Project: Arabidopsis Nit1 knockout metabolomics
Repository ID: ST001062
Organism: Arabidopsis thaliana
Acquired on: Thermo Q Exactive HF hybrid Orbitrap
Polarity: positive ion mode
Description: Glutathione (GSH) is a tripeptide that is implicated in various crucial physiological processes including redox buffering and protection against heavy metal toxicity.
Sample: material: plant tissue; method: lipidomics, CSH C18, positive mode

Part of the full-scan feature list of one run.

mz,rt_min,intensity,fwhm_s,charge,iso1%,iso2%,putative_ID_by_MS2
680.6202,6.09,9.7e6,5,1,45,11,C42H82NO5+
838.6390,6.09,8.2e6,5,1,53,16,C46H89NO10 [M+Na]+
391.2847,6.09,7.9e6,16,1,31,5,
280.1627,6.09,7.0e6,69,-,-,-,
186.0583,6.11,1.3e7,34,-,-,-,
805.5811,6.11,7.0e6,3,1,52,15,
885.5539,6.13,4.2e7,3,1,61,21,
893.5441,6.21,6.2e8,5,1,71,40,
892.5370,6.21,5.8e7,5,-,-,-,
223.3818,6.21,6.3e6,5,2,39,-,
768.5782,6.22,2.0e7,3,1,46,15,
814.6329,6.24,6.7e6,3,1,55,15,C46H88NO8P [M+H]+
844.6073,6.24,6.2e6,4,1,51,15,PS 40:2; C46H86NO10P [M+H]+
149.0235,6.27,2.9e7,7,-,-,-,C8H5O3+
679.6187,6.27,1.8e7,4,1,56,12,
697.6293,6.27,1.1e7,5,1,55,13,
732.6665,6.27,7.0e6,4,1,54,16,C50H86NO2+
749.6240,6.27,5.5e6,3,1,59,16,
885.5537,6.30,1.3e7,3,1,58,19,
784.6612,6.30,1.0e7,5,1,60,17,
552.5147,6.31,6.4e6,4,1,43,8,C38H66NO+
575.5040,6.31,6.1e6,4,1,44,-,C37H67O4+
313.2740,6.31,5.6e6,4,1,20,-,C19H37O3+
610.5415,6.33,1.4e8,3,1,42,9,
615.4965,6.34,4.4e7,5,1,39,9,
636.5570,6.38,9.0e6,5,1,46,-,DG 36:3; C39H70O5 [M+NH4]+
641.5124,6.38,6.3e6,4,1,47,10,C39H70O5 [M+Na]+
772.5862,6.42,9.2e6,3,1,52,13,
870.6231,6.42,5.3e6,5,-,-,-,PS 42:3; C48H88NO10P [M+H]+
580.5459,6.45,9.1e6,5,1,43,9,
915.5255,6.45,7.1e6,5,1,70,38,
893.5437,6.47,7.5e7,4,1,76,41,
636.5570,6.51,1.2e7,3,1,43,11,DG 36:3; C39H70O5 [M+NH4]+
641.5124,6.52,5.7e6,3,1,42,8,
680.6207,6.60,7.7e6,6,1,39,11,C42H81NO5 [M+H]+
798.6022,6.61,5.5e6,4,1,52,16,PE 40:3; C45H84NO8P [M+H]+
545.5090,6.62,1.3e7,4,1,40,10,
149.0236,6.64,2.5e7,21,-,-,-,C8H5O3+
784.6614,6.68,4.3e7,4,1,58,16,
749.6242,6.68,3.8e7,4,1,61,17,
